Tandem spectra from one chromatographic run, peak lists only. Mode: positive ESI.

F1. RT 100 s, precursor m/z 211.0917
# Mass,I(rel)
168.0679,100.00
196.0638,25.05
182.0821,22.55
110.0718,16.17
156.0766,14.36
197.0691,13.21
154.0821,8.43
184.0924,6.60
169.0794,6.15
95.0625,5.69
155.0908,5.69
93.0474,5.47
116.0511,5.47
142.0541,5.24
85.0674,5.01
203.0836,4.56

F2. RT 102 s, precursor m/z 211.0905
# Mass,I(rel)
168.0686,100.00
183.0918,61.21
196.0627,51.76
169.0730,23.00
197.0729,13.97
107.0457,7.60
184.0971,7.60
110.0673,7.19
198.0827,7.19
209.0535,6.78
140.9878,6.57
156.0849,6.57
174.8033,5.95
182.0778,5.34
83.0631,5.13
155.0751,4.72
181.0782,4.72
188.1100,4.31

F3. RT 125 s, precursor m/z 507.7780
# Mass,I(rel)
217.1181,100.00
474.2057,50.49
314.1698,44.31
266.1250,36.21
346.1512,34.74
328.1909,27.44
235.1192,21.42
363.1716,19.48
191.0821,18.99
491.2362,18.99
345.1667,14.77
276.1182,12.50
342.1778,12.01
110.0717,11.20
225.1348,10.88
227.1138,10.88
476.2455,10.71
223.1213,10.23
182.1003,9.58
337.6947,9.58
181.0977,9.42
237.1096,9.25
315.1861,9.25
473.2271,9.09
286.1446,8.76
351.8495,8.28
213.1242,7.79
335.1793,7.79

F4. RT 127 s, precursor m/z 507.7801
# Mass,I(rel)
217.1205,100.00
314.1725,72.46
266.1251,40.04
363.1799,38.26
346.1563,29.08
473.2219,27.73
237.1175,27.51
474.2103,26.39
70.0678,21.36
345.1648,17.90
328.1770,17.79
235.1145,16.66
246.1207,15.77
491.2336,14.32
208.1084,13.98
446.2089,13.54
318.1512,12.98
155.0937,12.63
223.1140,12.30
300.1445,12.08
328.6843,11.86
218.1172,11.74
475.2174,11.30
249.0974,11.19
159.0936,11.07
191.0821,11.07
315.1767,11.07
302.1556,10.52

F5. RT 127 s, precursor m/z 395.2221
# Mass,I(rel)
110.0721,100.00
217.1200,97.46
266.1249,80.13
155.0948,42.26
249.0983,31.86
199.0992,24.29
120.0751,21.13
328.1453,18.62
220.1027,17.35
345.1740,16.41
183.1510,15.45
245.1285,15.45
221.1035,14.83
254.1482,14.20
276.1095,14.20
324.1174,13.56
93.0474,13.24
300.3558,13.24
302.1660,12.30
363.1745,11.67
213.1336,11.36
84.0827,11.04
157.0897,11.04
181.0951,11.04
218.1187,11.04
237.0956,10.72
244.1614,10.72
315.1809,10.72

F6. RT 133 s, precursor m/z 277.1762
# Mass,I(rel)
183.1506,100.00
211.1426,77.34
169.1337,70.21
70.0667,59.33
147.0755,44.90
84.0462,35.77
86.0963,34.89
227.1048,32.23
130.0516,26.22
115.0852,22.67
244.1344,20.00
98.0612,19.78
170.1393,16.89
184.1554,16.22
181.1324,15.11
137.0723,14.89
109.0799,11.11
142.1133,9.78
264.2085,9.33
212.1501,8.67
81.0597,8.45
197.1331,8.45
265.2005,8.45
195.1156,8.00
131.0504,7.78
194.1369,7.78
72.0907,7.56
102.0775,7.56

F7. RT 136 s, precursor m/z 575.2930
# Mass,I(rel)
428.2140,100.00
217.1303,72.85
245.1272,64.16
331.1604,49.29
226.1199,27.15
314.1320,22.39
234.1115,20.19
429.2175,19.37
120.0810,17.87
218.1334,17.29
216.1015,13.92
575.2976,13.68
246.1311,10.68
342.1876,9.40
244.1271,9.28
198.1273,7.54
305.1618,7.42
313.1507,6.26
176.0695,5.80
115.0959,5.69
263.1085,5.69
447.2589,5.45
227.1303,5.22
224.0936,4.64
497.8940,4.64
183.1423,4.53
229.1180,4.53
323.1675,4.53

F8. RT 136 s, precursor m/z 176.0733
# Mass,I(rel)
159.0682,100.00
160.0714,18.29
176.0748,13.99
130.0704,11.06
120.0488,4.57
158.0567,4.30
174.0865,4.02
106.0521,3.66
92.0274,3.38
103.0553,3.11
131.0637,3.11
93.0597,2.83
128.0467,2.83
60.0762,2.74
95.0501,2.74
121.0477,2.65
144.0466,2.56
116.0511,2.38
119.0364,2.01

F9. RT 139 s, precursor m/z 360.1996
# Mass,I(rel)
229.1558,100.00
230.1570,17.05
104.0539,11.92
70.0669,7.79
181.0970,6.11
183.1448,2.99
263.1357,2.99
201.1033,2.32
98.0637,2.18

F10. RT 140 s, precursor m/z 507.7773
# Mass,I(rel)
217.1217,100.00
314.1698,52.83
181.0976,34.35
213.1218,31.69
345.1771,27.93
110.0705,27.17
474.2078,27.17
223.1211,26.05
249.0987,25.66
155.0879,25.29
227.1146,24.90
363.1811,23.02
246.1272,20.75
266.1212,20.75
191.0877,20.37
226.1208,20.37
245.1040,20.00
70.0688,19.62
253.1264,19.62
441.2322,19.62
328.1689,19.25
84.0768,18.49
287.1696,17.36
319.1692,17.36
225.1251,16.22
242.1378,15.47
98.0562,15.10
346.1443,15.10

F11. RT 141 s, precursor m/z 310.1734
# Mass,I(rel)
244.1656,100.00
147.1114,47.27
217.1376,34.67
84.0815,31.71
70.0664,29.44
120.0824,26.12
245.1329,22.33
104.0525,17.46
300.1644,13.78
130.0885,10.93
129.1005,10.69
218.1363,8.67
201.1082,7.96
209.1290,6.41
301.1736,5.94
255.1139,5.70
115.0849,5.46
227.1416,5.22
267.0025,4.99
106.0520,4.39
298.1392,3.80
145.0427,3.68
82.0668,3.56
113.0698,3.56
186.1043,3.56
213.1055,3.56
233.1430,3.56
153.1047,3.45

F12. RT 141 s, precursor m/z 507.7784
# Mass,I(rel)
217.1181,100.00
474.2087,37.16
314.1736,36.84
266.1276,30.96
181.0949,30.35
473.2336,28.49
346.1556,24.46
191.0762,21.98
318.1585,21.67
345.1658,21.67
300.1536,21.36
328.1660,21.36
246.1113,20.43
392.1696,20.13
315.1747,19.19
235.1132,18.26
227.1086,17.33
163.0815,16.72
255.1224,16.41
391.2390,16.41
491.2347,16.41
213.1273,16.10
240.1341,15.78
310.1430,15.78
302.1627,15.48
339.1859,15.48
166.0826,13.62
245.1054,13.00

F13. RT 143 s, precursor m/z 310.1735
# Mass,I(rel)
244.1674,100.00
217.1355,62.26
147.1131,54.98
226.1593,32.30
84.0829,25.88
300.1669,24.60
245.1601,21.81
70.0682,21.39
104.0547,18.51
120.0822,14.44
130.0876,13.68
227.1332,11.98
129.1033,11.02
109.0733,8.66
199.1211,7.38
170.0992,6.10
181.1343,5.77
121.0830,5.56
149.1138,5.24
301.1765,4.60
71.0648,4.28
255.1085,3.74
263.1322,3.74
209.1251,3.64
151.0848,3.53
200.0975,3.53
103.0543,3.42
252.1646,3.42

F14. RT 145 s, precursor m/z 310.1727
# Mass,I(rel)
244.1650,100.00
217.1333,46.78
120.0804,42.68
147.1127,40.06
245.1659,22.90
70.0661,20.52
104.0540,18.73
84.0826,13.66
226.1558,11.61
181.0975,11.20
300.1723,11.04
130.0855,10.38
218.1381,7.44
153.1050,6.62
129.1004,5.73
103.0543,5.48
182.1348,4.66
121.0830,4.33
209.1302,4.25
113.0768,3.35
163.0819,3.35
72.0677,3.27
203.0386,3.19
101.1054,3.03
146.0658,2.94
71.0724,2.86
172.1086,2.86
176.1036,2.86

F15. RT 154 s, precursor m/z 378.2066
# Mass,I(rel)
229.1543,100.00
212.1016,58.06
167.0811,36.43
157.0611,32.69
70.0671,29.42
86.0967,27.49
309.1414,23.57
203.0697,22.44
184.1084,18.21
175.0687,12.68
195.0781,12.68
239.1415,12.03
270.1517,12.03
139.0868,11.87
201.1171,9.92
149.0699,9.59
264.1301,9.27
167.1605,8.94
202.1310,8.78
289.1608,8.62
153.0653,8.13
280.1702,7.81
156.1034,6.99
316.1538,6.99
354.1658,6.83
176.0810,6.67
73.0394,6.34
325.1854,6.34

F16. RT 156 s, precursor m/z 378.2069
# Mass,I(rel)
229.1520,100.00
70.0684,59.03
175.0729,54.64
157.0577,44.17
167.0829,37.74
125.0709,26.90
120.0797,26.51
86.0973,24.50
115.0508,20.89
212.1119,18.07
300.1203,16.87
230.1617,16.47
238.1063,15.26
84.0827,14.86
255.0571,14.86
191.1203,14.45
200.1151,14.45
95.0625,14.05
184.1071,14.05
203.9475,14.05
264.1323,13.66
213.0870,12.85
146.0656,12.45
235.1425,12.05
239.1324,12.05
155.0829,11.65
244.1613,11.65
267.1338,10.85

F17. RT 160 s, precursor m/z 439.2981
# Mass,I(rel)
183.1506,100.00
211.1456,98.73
116.0719,18.30
229.1552,16.99
326.2086,15.01
212.1478,12.52
86.0980,10.75
184.1538,7.62
70.0671,7.51
324.2267,6.45

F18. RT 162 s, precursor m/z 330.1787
# Mass,I(rel)
169.0976,100.00
298.1562,70.75
245.1327,46.34
270.1592,46.07
141.1080,39.01
217.1361,33.06
199.1145,30.35
120.0831,27.64
218.1340,25.20
72.0779,20.06
70.0661,19.51
183.1144,18.15
142.1102,15.72
227.1027,15.44
102.0580,15.17
158.0981,14.64
155.1148,11.11
142.0266,10.30
152.0901,9.75
246.1412,9.75
132.0812,8.94
153.1049,8.67
253.1371,8.40
170.0944,8.13
215.1392,8.13
201.1447,7.86
148.0368,7.59
160.9884,7.59

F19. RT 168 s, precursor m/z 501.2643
# Mass,I(rel)
230.1134,100.00
155.0803,48.51
213.0865,47.80
183.1473,36.96
337.2240,35.57
261.1240,30.96
217.1337,28.42
329.1870,25.85
365.2182,22.86
233.1287,22.63
240.1756,22.63
136.0795,21.70
245.1343,19.86
338.2315,16.86
116.0719,16.16
127.0842,13.39
252.1443,11.78
301.1871,11.78
229.1122,11.32
184.1501,10.63
70.0675,9.70
408.1919,9.70
183.0869,9.24
204.1300,9.24
366.1248,9.24
259.0843,8.78
156.0965,8.54
244.1319,8.54

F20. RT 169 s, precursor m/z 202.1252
# Mass,I(rel)
159.0668,100.00
202.1253,74.02
160.0704,27.56
130.0658,24.95
172.0752,13.88
120.0471,6.64
186.0876,6.64
175.0647,6.04
161.0694,5.43
147.0690,4.43
189.0817,4.23
118.0650,3.82

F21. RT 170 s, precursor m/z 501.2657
# Mass,I(rel)
230.1139,100.00
337.2238,44.73
155.0813,42.53
213.0871,33.67
183.1497,32.32
70.0676,24.73
217.1329,23.55
245.1292,23.03
136.0765,21.18
233.1281,18.40
365.2188,17.38
261.1209,17.04
231.1140,14.43
329.1844,12.83
240.1683,12.74
301.1901,12.66
252.1317,10.97
234.1365,9.28
204.1367,8.86
408.1861,8.86
390.1872,8.27
391.1885,7.68
184.0726,7.59
120.0845,7.26
399.2115,6.67
269.1564,6.41
262.1266,6.08
232.1147,5.91

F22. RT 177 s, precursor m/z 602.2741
# Mass,I(rel)
217.1325,100.00
340.1375,33.64
245.1297,26.07
167.0869,21.40
218.1417,19.96
116.0747,18.53
203.1021,10.43
229.1522,9.53
257.0920,8.99
148.0755,8.28
246.1376,8.09
360.1889,7.56
196.0158,7.01
470.2826,7.01
244.1224,6.84
288.9877,6.65
136.0814,6.48
423.1587,6.29
199.1102,6.12
216.1033,6.12
239.1456,5.94
275.1360,5.94
310.0887,5.76
260.1522,5.58
70.0689,5.40
367.1620,5.22
226.1212,4.86
324.2047,4.86

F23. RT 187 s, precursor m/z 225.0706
# Mass,I(rel)
179.0608,100.00
207.0541,48.41
152.0497,22.46
180.0672,15.44
153.0495,10.76
225.0696,10.29
208.0552,9.94
198.0707,6.32
197.0700,6.20
170.0639,5.97
154.0497,4.68
181.0843,4.68
182.0742,4.33
178.0364,4.09
171.0646,2.69
98.9673,2.46
199.0885,2.46
128.0538,2.34

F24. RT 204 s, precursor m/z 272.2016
# Mass,I(rel)
272.2025,100.00
270.1832,53.08
185.0806,31.27
184.0756,21.79
159.0691,19.27
158.0664,16.76
186.0834,12.85
167.1447,11.45
179.0514,10.61
187.1123,10.33
227.0238,10.33
189.0208,9.22
196.0699,8.94
228.1392,8.94
172.0799,8.38
174.0882,8.38
176.0702,7.54
175.0612,7.26
173.0874,6.98
221.2219,6.70
200.0708,5.31

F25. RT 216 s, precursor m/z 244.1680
# Mass,I(rel)
244.1652,100.00
159.0658,45.34
172.0738,35.35
175.0647,28.20
242.1533,22.03
146.0645,15.69
184.0727,14.89
160.0738,14.58
185.0816,13.48
174.0537,10.46
169.0861,8.72
132.0443,6.82
147.0667,6.18
173.0765,5.55
218.0846,5.55
186.0660,5.23
177.0688,5.07
129.0583,4.75
225.1442,4.75
180.0329,4.44
197.0878,4.28
176.0752,4.12
188.0747,3.96
118.0647,3.80
189.0725,3.64
120.0818,3.33

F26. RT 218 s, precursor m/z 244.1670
# Mass,I(rel)
244.1683,100.00
159.0682,43.14
184.0777,15.26
185.0784,14.78
146.0574,14.06
175.0632,11.66
172.0775,11.30
242.1564,10.10
173.0825,9.25
188.0661,7.09
147.0660,6.85
160.0744,6.85
168.0766,5.41
130.0620,4.69
92.0663,4.57
153.0575,4.09
226.1020,4.09
169.0863,3.97
177.0436,3.61
198.0826,3.00
186.0867,2.88
148.0677,2.64
200.0972,2.64
144.0772,2.28

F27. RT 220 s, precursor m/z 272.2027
# Mass,I(rel)
272.2009,100.00
270.1837,61.77
159.0682,60.30
184.0755,27.17
185.0822,25.12
172.0717,19.29
175.0629,12.82
160.0721,9.54
186.0843,6.87
212.1019,5.85
158.0572,5.54
168.0838,4.00
146.0516,3.80
174.0876,3.80
176.0611,3.80
173.0849,3.59
199.0976,3.59
169.0780,3.49
147.0688,3.38
256.1579,3.38
144.0619,3.28
134.0368,2.97
211.1005,2.87
222.1893,2.77
198.0948,2.56
115.0577,2.46
174.0119,2.46
243.1465,2.26

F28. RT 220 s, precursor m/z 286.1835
# Mass,I(rel)
286.1819,100.00
270.1816,68.80
184.0754,63.48
159.0702,49.44
240.1343,40.67
198.0878,40.31
175.0642,39.92
212.1069,23.57
158.0597,23.19
196.0781,20.15
226.0828,18.63
185.0745,17.49
115.0645,17.11
129.0657,16.35
202.0892,15.59
116.0786,14.83
162.0562,14.45
172.0750,14.45
160.0784,14.06
173.0882,13.68
183.0621,13.31
176.0611,12.93
218.1225,12.16
119.0782,11.79
180.0758,11.79
215.0736,11.79
199.0923,11.41
93.0597,10.64

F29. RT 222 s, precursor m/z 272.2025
# Mass,I(rel)
272.1995,100.00
270.1863,66.55
159.0675,41.19
184.0739,39.79
172.0757,22.57
185.0830,14.45
186.0859,13.87
160.0779,6.34
168.0783,6.14
198.0966,6.14
173.0851,6.04
175.0664,4.75
187.0970,4.75
144.0771,3.96
147.0650,3.86
204.0567,3.86
189.0814,3.66
118.0517,3.47
169.0862,3.27
162.0588,3.17
145.0648,3.07
158.0578,2.77
123.1182,2.67
190.8736,2.67
202.0856,2.57
199.0885,2.47
209.0863,2.47
130.0669,2.28

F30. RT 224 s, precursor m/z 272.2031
# Mass,I(rel)
184.0746,100.00
159.0678,67.63
270.1841,65.52
172.0751,56.29
185.0839,26.32
186.0903,20.04
146.0578,14.81
168.0783,13.94
175.0694,12.72
198.0846,11.15
160.0740,10.28
173.0770,9.24
176.0694,9.24
169.0779,8.36
214.1161,5.40
158.0543,5.23
230.1259,5.05
188.0755,4.70
129.0728,4.18
147.0764,4.18
199.0884,4.18
213.0497,4.01
243.0767,4.01
256.1926,3.66
185.9652,3.31
189.0813,3.31
159.0119,3.14

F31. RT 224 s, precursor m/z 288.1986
# Mass,I(rel)
288.1953,100.00
286.1772,65.09
159.0653,43.14
175.0629,42.38
270.1841,30.18
184.0760,26.07
186.0840,18.14
198.0919,16.31
160.0770,15.86
172.0825,15.39
188.0659,13.56
183.0646,12.95
212.1057,12.81
158.0658,11.89
162.0575,11.43
174.0515,10.97
199.0938,10.52
147.0687,9.45
214.1139,9.30
271.1931,8.23
188.9937,6.56
167.0780,6.10
189.1427,5.94
272.1620,5.94
170.0490,5.64
142.0567,5.33
176.0689,5.18
185.0889,5.18

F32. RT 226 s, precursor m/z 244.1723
# Mass,I(rel)
244.1698,100.00
159.0664,58.84
184.0746,20.76
172.0729,16.54
160.0753,12.10
158.0576,7.38
186.0554,7.18
175.0608,6.40
242.1514,5.41
130.0705,5.32
145.0580,5.32
131.0719,5.22
200.0758,4.72
173.0860,4.63
156.0845,4.14
199.0912,4.14
168.0764,3.94
133.0496,3.74
152.0181,3.35
185.0846,3.25
169.0860,2.95
187.9610,2.95
179.0591,2.85
146.0560,2.76
198.1002,2.66
187.0532,2.56
177.0433,2.46
144.0464,2.26

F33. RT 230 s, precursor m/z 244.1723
# Mass,I(rel)
244.1698,100.00
159.0668,37.01
242.1542,24.77
184.0744,13.26
172.0772,11.91
160.0692,8.23
175.0601,4.95
173.0754,4.49
185.0832,3.88
158.0550,3.48
146.0576,2.75
176.0607,2.68
236.0618,2.61
168.0802,2.34
186.0616,2.21
130.0699,2.01
131.0791,1.94
212.1014,1.87
93.0595,1.74
147.0709,1.74
133.0569,1.67
177.0686,1.61
174.0956,1.54
200.1058,1.54

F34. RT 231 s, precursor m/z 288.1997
# Mass,I(rel)
288.1958,100.00
286.1798,49.12
198.0926,31.35
159.0691,31.23
175.0652,26.81
188.0782,17.19
184.0761,14.83
186.0914,13.66
158.0656,12.87
176.0681,12.87
270.1827,12.87
172.0767,11.99
212.1112,8.54
187.0915,7.66
160.0729,7.46
162.0573,6.78
174.0665,6.58
146.0576,6.48
271.1846,6.09
226.1206,5.89
202.0797,5.60
199.0882,5.30
240.1381,5.30
201.0808,4.71
185.0794,4.52
196.1095,4.03
228.1283,3.93
200.0840,3.83

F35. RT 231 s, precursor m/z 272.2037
# Mass,I(rel)
272.2005,100.00
270.1863,44.12
184.0760,40.67
159.0674,38.33
172.0756,28.64
185.0789,15.61
160.0714,8.36
198.0944,6.96
186.0907,6.07
168.0807,4.97
197.0816,4.68
175.0577,2.78
146.0576,2.14
185.2181,2.04
174.0872,1.99
173.1081,1.89
157.0654,1.74
183.0644,1.64
88.0859,1.59
147.0685,1.54
222.1888,1.44
162.0492,1.39
105.0304,1.29
130.0739,1.29
171.0560,1.29
176.0638,1.24
212.1215,1.24
214.1300,1.19

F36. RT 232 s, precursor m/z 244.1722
# Mass,I(rel)
244.1685,100.00
159.0683,75.63
184.0752,32.67
172.0753,30.05
242.1506,28.27
185.0809,16.66
160.0741,10.80
186.0873,4.28
146.0572,3.89
130.0686,3.63
168.0776,3.43
173.0800,3.35
145.0501,3.09
158.0644,3.09
174.0534,2.89
169.0775,2.78
199.0970,2.28
175.0546,2.16
198.0932,1.93
187.0965,1.77

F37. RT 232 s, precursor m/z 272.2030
# Mass,I(rel)
159.0676,100.00
184.0751,87.96
270.1848,75.69
185.0808,51.90
172.0762,51.02
186.0896,26.11
160.0717,21.39
198.0909,13.60
175.0634,12.18
169.0840,9.76
173.0814,8.33
168.0761,7.35
212.1040,6.58
188.0664,6.36
146.0575,6.25
183.0642,5.05
200.1056,5.05
233.9997,4.06
224.1025,3.95
201.1077,3.84
145.0553,3.73
162.0490,3.62
196.0775,3.40
158.0554,3.29
130.0666,3.18
214.1205,3.18
154.0602,3.07
228.1378,2.96

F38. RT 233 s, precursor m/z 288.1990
# Mass,I(rel)
288.1951,100.00
286.1781,43.90
184.0737,16.93
175.0623,16.00
186.0873,15.92
159.0649,14.66
198.0915,12.98
188.0682,10.78
176.0657,9.01
189.0783,7.67
162.0511,6.99
185.0798,6.99
160.0697,6.65
158.0643,6.23
172.0724,6.15
270.1944,4.80
212.1049,4.72
240.1313,4.38
268.1697,4.04
183.0650,3.96
199.1009,3.96
163.0567,3.29
216.0931,3.20
103.0539,3.12
200.1036,3.03
242.1529,3.03
271.1844,2.86
120.0396,2.78

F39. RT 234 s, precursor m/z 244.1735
# Mass,I(rel)
244.1696,100.00
159.0677,51.32
172.0761,18.99
160.0726,6.90
186.0579,3.80
173.0818,2.38
185.0801,2.37
184.0764,2.36
130.0654,1.93
242.1497,1.43
158.0640,1.25
145.0517,1.10

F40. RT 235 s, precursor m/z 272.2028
# Mass,I(rel)
272.1998,100.00
270.1836,58.01
184.0760,57.18
159.0688,42.31
172.0764,31.32
185.0811,24.02
186.0914,11.29
188.0662,10.64
160.0740,9.79
168.0799,8.94
198.0929,8.16
173.0764,7.44
175.0617,7.18
146.0589,5.29
214.1225,4.76
147.0714,3.52
131.0643,3.20
161.0767,2.68
162.0537,2.68
260.1923,2.42
200.1045,2.28
256.1672,2.28
169.0804,2.22
209.0949,2.09
245.1476,2.09
128.0607,1.96
176.0690,1.96
229.1594,1.96

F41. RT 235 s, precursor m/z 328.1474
# Mass,I(rel)
238.1111,100.00
268.1162,41.04
298.1295,38.28
208.0965,34.25
209.1079,21.61
259.1183,21.30
275.1244,21.30
273.1086,16.05
151.0762,15.12
266.1207,15.12
245.1152,14.82
184.0746,14.50
203.1012,13.57
258.1153,12.66
277.1156,12.66
195.0969,12.35
216.1259,12.04
235.1223,12.04
215.1167,11.73
221.1067,11.42
289.1274,11.42
286.1222,10.80
227.0991,10.49
164.0430,10.19
232.1021,10.19
262.1186,10.19
206.0734,9.57
269.1099,9.57

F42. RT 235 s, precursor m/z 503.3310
# Mass,I(rel)
244.1682,100.00
260.1594,20.94
245.1710,13.11
261.1700,11.35
153.1241,11.16
224.2360,8.22
227.1183,6.65
329.1159,6.46
93.0717,6.26
162.0490,6.26
173.0792,6.07
186.0864,5.09
290.1797,4.89
171.1308,4.50
110.9983,4.11
189.1510,3.72
246.1444,2.54

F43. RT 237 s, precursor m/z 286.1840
# Mass,I(rel)
175.0617,100.00
159.0678,90.78
198.0922,78.40
160.0737,60.40
162.0576,51.15
184.0765,50.90
186.0596,41.65
185.0854,40.35
172.0759,36.50
212.1016,32.14
183.0718,31.89
174.0589,21.08
199.0984,17.74
188.0739,16.20
171.0645,14.92
168.0857,14.14
146.0633,13.62
270.1781,12.09
144.0350,10.29
120.0468,10.03
189.0724,10.03
240.1430,9.51
161.0771,9.26
173.0775,9.00
176.0766,9.00
157.0975,8.49
226.1304,8.49
209.9164,7.97

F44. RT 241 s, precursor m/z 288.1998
# Mass,I(rel)
288.1962,100.00
286.1799,41.46
175.0616,24.89
159.0672,21.61
198.0897,15.76
160.0751,14.31
184.0766,13.15
188.0708,11.26
162.0551,10.41
172.0755,8.40
186.0859,8.22
158.0582,7.79
199.0966,7.24
268.1699,5.11
202.0893,4.87
146.0601,4.81
147.0671,4.63
185.0807,4.08
145.0502,4.02
183.0596,4.02
156.0764,3.83
197.0786,3.71
174.0603,3.41
212.1107,3.41
226.1198,3.41
214.1211,3.29
196.0712,2.86
176.0781,2.49

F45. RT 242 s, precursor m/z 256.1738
# Mass,I(rel)
175.0624,100.00
186.0555,84.13
159.0666,60.64
146.0602,48.36
185.0793,40.06
174.0523,33.20
184.0791,32.86
173.0786,29.25
130.0666,24.91
160.0697,22.74
200.0701,22.39
188.0673,20.94
147.0685,20.21
187.0576,18.77
172.0751,15.16
183.0643,14.44
116.0491,14.07
176.8142,14.07
131.0499,13.00
201.0626,12.63
118.0680,12.27
202.0943,11.19
210.0917,10.83
216.0991,10.83
162.0572,10.47
214.0833,8.67
242.1728,7.22
203.7651,6.86

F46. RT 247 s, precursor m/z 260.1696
# Mass,I(rel)
260.1658,100.00
175.0637,63.92
147.0677,13.67
188.0706,10.06
146.0603,8.19
176.0671,8.14
189.0763,3.42
186.0574,2.04

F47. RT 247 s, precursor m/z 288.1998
# Mass,I(rel)
286.1800,100.00
159.0686,59.42
175.0631,44.77
184.0756,31.95
198.0891,31.33
162.0534,21.37
172.0752,16.94
158.0588,14.89
188.0713,14.20
199.0941,12.89
186.0636,12.58
176.0676,10.78
183.0685,10.78
160.0718,10.59
187.0622,10.27
202.0873,9.47
146.0583,9.22
130.0645,8.78
185.0813,8.35
226.1262,7.23
173.0829,6.35
189.0773,6.35
268.1718,6.04
145.0501,5.79
212.1105,5.73
174.0529,5.11
163.0548,4.92
147.0670,3.99

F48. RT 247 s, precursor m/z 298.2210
# Mass,I(rel)
298.2175,100.00
159.0660,45.87
172.0743,32.03
160.0731,19.42
184.0747,12.13
175.0556,8.98
162.0978,8.01
120.0466,7.77
186.0865,7.28
196.0686,7.28
224.0930,7.28
242.1232,7.04
147.0770,6.56
179.0503,6.56
268.0445,6.56
296.2224,6.31
180.0753,5.83
218.1501,5.83
216.1025,5.58
183.0729,5.34
225.1152,5.10
260.1205,4.61

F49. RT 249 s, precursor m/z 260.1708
# Mass,I(rel)
260.1686,100.00
175.0644,71.63
147.0687,13.01
188.0727,11.08
176.0679,7.79
146.0615,6.46
189.0775,2.40

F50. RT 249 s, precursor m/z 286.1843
# Mass,I(rel)
286.1811,100.00
175.0646,57.91
159.0674,52.49
198.0913,51.32
184.0760,48.75
172.0748,23.19
158.0601,16.39
188.0718,15.14
162.0593,14.70
186.0658,14.33
185.0838,13.44
183.0695,11.60
196.0765,11.15
160.0741,11.08
212.1001,11.00
156.0807,10.05
226.1216,9.67
240.1375,8.12
199.0926,7.60
130.0649,7.02
187.0672,6.94
168.0817,6.20
268.1646,5.91
146.0638,5.76
174.0532,5.39
116.0511,5.32
202.0880,5.10
147.0677,4.73

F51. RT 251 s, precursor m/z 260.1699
# Mass,I(rel)
175.0640,100.00
188.0716,16.69
147.0675,16.17
146.0604,13.14
176.0676,12.99
189.0766,5.24
258.1784,2.80
186.0567,2.69
159.0674,2.47
133.0519,2.31
202.0867,2.30

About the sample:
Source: Pseudomonas aeruginosa
Mass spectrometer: microTOF LC
Strain: PA14
Extract: ethyl acetate/methanol
Genotype: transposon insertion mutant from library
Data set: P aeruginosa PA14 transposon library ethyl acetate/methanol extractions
